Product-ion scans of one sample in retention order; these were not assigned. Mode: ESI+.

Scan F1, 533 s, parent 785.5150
87.0442,21; 200.1234,6; 203.1276,5; 258.1621,2; 445.2350,3; 762.5168,5; 763.0181,4; 783.0395,29; 783.5392,31; 785.5166,100

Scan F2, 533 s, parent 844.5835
81.0309,3; 87.0432,3; 117.0911,5; 233.1694,3; 273.1896,3; 337.1028,4; 841.5762,3; 842.1086,16; 842.6094,12; 844.5830,100

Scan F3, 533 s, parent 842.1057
101.0948,12; 117.0919,41; 175.1325,16; 215.1433,13; 233.1755,26; 337.1068,16; 447.2964,14; 505.3377,18; 840.1331,16; 842.1039,100

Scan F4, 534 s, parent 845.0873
117.0911,3; 175.1312,4; 302.2049,3; 365.1376,3; 841.2357,3; 841.5901,4; 842.1057,24; 842.6063,22; 843.1124,11; 845.0858,100

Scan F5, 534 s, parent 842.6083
117.0924,31; 175.1331,26; 447.2965,19; 505.3336,22; 621.4213,19; 737.5078,20; 795.5484,21; 839.6260,18; 840.8958,20; 842.6104,100

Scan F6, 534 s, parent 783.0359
87.0437,62; 145.0850,14; 229.1456,11; 762.5112,26; 763.0185,14; 763.5155,14; 779.5268,10; 780.5486,16; 781.0646,17; 783.0433,100

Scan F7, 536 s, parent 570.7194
117.0918,12; 157.1019,9; 247.8279,7; 310.3024,7; 312.2585,7; 313.1996,9; 331.2176,7; 371.2500,6; 447.2985,10; 570.7181,100

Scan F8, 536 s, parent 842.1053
117.0917,18; 447.2953,19; 505.3380,23; 563.3718,15; 621.4221,16; 679.4657,16; 737.5022,16; 795.5366,12; 840.1326,17; 842.1060,100

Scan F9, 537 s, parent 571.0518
81.0308,8; 117.0889,9; 186.1218,6; 273.1851,7; 273.2049,6; 311.3154,6; 380.2503,9; 447.3007,6; 568.5776,8; 571.0565,100

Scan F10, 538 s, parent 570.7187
186.1230,5; 273.1853,4; 282.2804,4; 283.2820,10; 310.3181,9; 311.3148,7; 312.3120,9; 505.3354,6; 567.5786,12; 570.7188,100

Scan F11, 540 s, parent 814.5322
87.0440,14; 175.1330,6; 203.1273,7; 337.1055,9; 475.2856,7; 791.5356,10; 792.0414,6; 812.0622,30; 812.5607,33; 814.5381,100

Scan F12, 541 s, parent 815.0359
87.0449,18; 101.0993,6; 200.1212,11; 475.2895,5; 791.5276,8; 792.0285,9; 812.0584,34; 812.5613,30; 813.0576,20; 815.0369,100

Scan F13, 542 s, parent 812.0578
87.0437,31; 117.0924,16; 145.0886,15; 203.1278,15; 365.1358,14; 791.5216,18; 792.0314,19; 809.5837,15; 810.0862,30; 812.0575,100

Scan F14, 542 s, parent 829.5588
117.0932,21; 175.1350,24; 244.1667,18; 273.1869,24; 447.2944,25; 505.3364,20; 737.5045,21; 827.0796,19; 827.5862,25; 829.5604,100

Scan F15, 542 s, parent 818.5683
87.0452,7; 117.0910,8; 175.1325,6; 233.1750,8; 792.0424,5; 814.5367,69; 815.0400,100; 815.5415,67; 816.0455,29; 816.5546,9

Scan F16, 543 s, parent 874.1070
87.0441,17; 99.0796,12; 175.1342,10; 533.2546,6; 593.2703,16; 871.1175,14; 871.6214,25; 872.1304,16; 872.5904,21; 874.1058,100

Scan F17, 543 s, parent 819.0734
87.0439,11; 175.1346,9; 233.1708,8; 792.0411,6; 792.5442,7; 814.5360,8; 815.0385,100; 815.5389,96; 816.0446,37; 816.5614,17

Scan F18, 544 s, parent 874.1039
117.0938,5; 233.1772,7; 505.3306,4; 593.2719,4; 871.1249,20; 871.5732,9; 871.6317,17; 872.1279,11; 872.5965,10; 874.1090,100

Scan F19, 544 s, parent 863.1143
99.0796,26; 115.0735,25; 117.0927,100; 175.1337,68; 186.1225,44; 233.1736,39; 244.1667,44; 273.1895,45; 302.2059,37; 389.2663,25

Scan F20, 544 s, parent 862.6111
99.0796,25; 117.0898,94; 175.1335,100; 215.1421,27; 233.1729,47; 244.1679,77; 273.1885,52; 291.2191,26; 505.3354,36; 737.4985,39

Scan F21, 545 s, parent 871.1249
117.0910,33; 175.1295,24; 331.2156,16; 447.2968,31; 467.3150,16; 593.2777,30; 853.5750,15; 868.6500,17; 869.1635,16; 871.1272,100

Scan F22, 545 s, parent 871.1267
101.0943,19; 117.0899,26; 175.1310,36; 505.3368,24; 563.3756,17; 621.4074,21; 679.4586,37; 737.5083,19; 795.5475,20; 871.1196,100

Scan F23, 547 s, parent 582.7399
81.0315,71; 117.0927,100; 118.0943,55; 175.1318,62; 215.1406,61; 233.1741,46; 247.8275,53; 389.2718,45; 505.3405,59; 580.5500,69

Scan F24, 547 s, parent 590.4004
117.0909,6; 186.1209,4; 587.5496,100; 588.5542,43; 590.4025,78

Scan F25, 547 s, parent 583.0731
81.0305,84; 87.0428,51; 117.0908,100; 186.1258,94; 228.8177,53; 273.1819,57; 331.2069,61; 409.2684,65; 447.2935,72; 505.3349,87

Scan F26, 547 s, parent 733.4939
87.0434,13; 117.0940,11; 157.1241,12; 177.1184,8; 233.1728,10; 337.1051,10; 710.9775,7; 731.0143,24; 731.4988,21; 733.4909,100

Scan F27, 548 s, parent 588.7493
81.0319,59; 117.0910,100; 186.1250,54; 247.8340,46; 267.1809,38; 371.2388,62; 389.2507,79; 409.2743,35; 447.2920,47; 505.3210,40

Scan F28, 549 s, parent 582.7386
81.0317,89; 117.0921,100; 186.1241,69; 233.1759,64; 244.1669,76; 247.8322,94; 273.1880,62; 380.2422,69; 409.2661,67; 447.2862,89

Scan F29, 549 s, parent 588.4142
117.0922,64; 186.1230,84; 215.1438,48; 233.1778,45; 247.8302,100; 273.1798,53; 302.2111,47; 409.2710,74; 429.2805,46; 447.2896,69

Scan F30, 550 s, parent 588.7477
81.0296,63; 186.1217,55; 247.8318,76; 267.1790,46; 306.2059,69; 380.2493,48; 389.2504,100; 409.2716,52; 447.2980,61; 505.3379,59

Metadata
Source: Homo sapiens
Instrument: maXis
Material: feces
Study: Danone fermentation study
Accession: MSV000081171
